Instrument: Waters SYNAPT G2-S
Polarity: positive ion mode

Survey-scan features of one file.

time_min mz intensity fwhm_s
28.20 688.855 4.7e2 4
28.20 709.426 3.8e2 6
28.20 644.370 3.7e2 10
28.20 198.940 3.6e2 3
28.21 591.357 1.1e3 4
28.21 423.595 9.2e2 5
28.21 437.919 8.6e2 2
28.21 437.592 7.6e2 6
28.21 664.890 5.8e2 8
28.21 560.325 4.3e2 7
28.22 636.392 1.0e3 7
28.22 582.325 8.6e2 11
28.22 470.292 7.5e2 2
28.22 635.387 6.8e2 2
28.22 396.541 6.0e2 9
28.22 543.337 5.7e2 6
28.22 685.903 5.0e2 5
28.22 473.181 5.0e2 5
28.22 804.983 4.5e2 8
28.22 424.267 4.2e2 3
28.22 295.150 4.1e2 6
28.22 589.333 3.9e2 7
28.22 131.086 3.9e2 5
28.22 673.406 3.8e2 8
28.22 659.054 3.7e2 6
28.23 542.666 1.1e3 11
28.23 604.843 9.0e2 5
28.23 591.363 7.2e2 6
28.23 618.343 6.9e2 4
28.23 493.296 6.4e2 9
28.23 545.994 6.1e2 6
28.23 458.272 5.6e2 8
28.23 73.029 3.6e2 15
28.24 605.337 9.8e2 4
28.24 507.970 9.2e2 9
28.24 582.420 6.8e2 7
28.24 237.159 6.3e2 11
28.24 525.308 6.3e2 6
28.24 473.284 5.6e2 8
28.24 309.209 5.1e2 7
